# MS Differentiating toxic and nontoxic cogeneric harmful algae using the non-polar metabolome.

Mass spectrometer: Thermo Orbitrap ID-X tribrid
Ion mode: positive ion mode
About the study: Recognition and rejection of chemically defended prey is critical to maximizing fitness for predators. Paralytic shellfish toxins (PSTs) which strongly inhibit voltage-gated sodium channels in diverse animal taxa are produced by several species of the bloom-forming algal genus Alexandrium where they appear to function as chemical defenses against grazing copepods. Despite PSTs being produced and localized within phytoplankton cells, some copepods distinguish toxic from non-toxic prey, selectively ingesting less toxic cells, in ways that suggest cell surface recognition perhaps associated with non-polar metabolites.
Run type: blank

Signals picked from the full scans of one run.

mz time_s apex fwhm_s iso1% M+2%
418.244 51 8.8e4 4 - -
360.290 51 8.4e4 6 - -
318.228 51 8.4e4 3 - -
456.259 51 8.2e4 6 - -
576.395 51 7.9e4 3 - -
674.432 51 7.9e4 3 - -
490.301 51 7.6e4 6 - -
586.379 51 7.5e4 5 - -
458.332 51 7.3e4 4 - -
470.275 51 7.0e4 8 - -
203.121 51 6.9e4 2 - -
802.480 51 6.6e4 5 - -
454.301 51 6.6e4 5 - -
367.212 51 6.5e4 5 - -
462.270 51 6.2e4 4 - -
476.322 51 6.1e4 6 - -
249.149 51 6.0e4 3 - -
388.164 51 6.0e4 2 - -
544.312 51 6.0e4 7 - -
410.254 51 5.8e4 8 - -
431.283 51 5.8e4 10 - -
341.196 51 5.7e4 2 - -
428.264 52 1.9e5 8 - -
402.249 52 1.8e5 7 - -
460.255 52 1.4e5 4 - -
344.243 52 1.4e5 7 - -
402.285 52 1.3e5 11 - -
418.280 52 1.2e5 8 - -
460.290 52 1.1e5 10 - -
324.238 52 1.0e5 3 - -
331.259 52 9.4e4 3 - -
370.222 52 9.0e4 7 - -
384.274 52 8.9e4 5 - -
409.148 52 8.1e4 4 - -
433.221 52 7.9e4 3 - -
348.238 52 7.7e4 2 - -
409.281 52 6.1e4 3 - -
390.285 52 5.7e4 8 - -
368.243 52 5.7e4 8 - -
354.285 52 3.3e5 4 23 24
331.209 52 2.1e5 3 - -
384.304 52 1.5e5 4 - -
412.269 52 1.5e5 11 - -
368.273 52 1.4e5 4 - -
458.311 52 1.4e5 12 - -
384.238 52 1.3e5 7 - -
444.259 52 1.3e5 7 34 -
322.176 52 1.0e5 4 - -
286.198 52 9.6e4 4 - -
362.305 52 9.3e4 11 - -
456.343 52 8.5e4 4 - -
516.317 52 8.4e4 10 - -
251.164 52 7.3e4 5 - -
352.269 52 7.2e4 3 - -
312.217 52 6.3e4 4 - -
325.223 52 6.0e4 3 - -
382.259 52 5.9e4 6 - -
381.286 53 5.4e5 3 22 -
580.288 53 5.0e5 5 21 -
552.257 53 3.5e5 4 35 -
535.230 53 2.4e5 5 31 -
388.269 53 2.0e5 11 - -
636.350 53 1.6e5 4 - -
622.335 53 1.6e5 4 35 -
470.311 53 1.2e5 12 - -
342.227 53 1.0e5 6 - -
372.228 53 9.8e4 4 - -
346.259 53 9.2e4 4 - -
514.301 53 8.1e4 4 - -
314.233 53 7.5e4 4 - -
198.185 53 7.2e4 3 - -
683.293 53 6.3e4 6 - -
462.306 53 5.8e4 7 - -
286.201 53 5.3e4 3 - -
244.191 54 2.6e5 3 - -
430.280 54 1.9e5 11 - -
400.269 54 1.5e5 11 38 -
700.320 54 1.3e5 6 56 -
486.306 54 1.2e5 10 - -
372.274 54 1.2e5 13 - -
195.186 54 1.1e5 3 - -
285.123 54 1.1e5 3 - -
516.374 54 8.3e4 4 - -
386.244 54 7.7e4 3 - -
379.270 54 7.7e4 3 - -
426.249 54 7.0e4 6 - -
454.280 54 6.5e4 9 - -
518.332 54 6.2e4 8 - -
293.196 54 5.9e4 3 - -
396.274 54 5.7e4 14 - -
354.227 54 5.5e4 12 - -
256.170 54 5.1e4 3 - -
442.280 54 1.2e5 11 - -
299.233 54 9.4e4 3 - -
393.286 54 7.9e4 8 - -
498.306 54 7.2e4 10 - -
330.181 54 6.7e4 3 - -
292.166 54 5.8e4 4 - -
304.264 54 5.2e4 3 - -
412.327 55 3.3e5 3 20 -
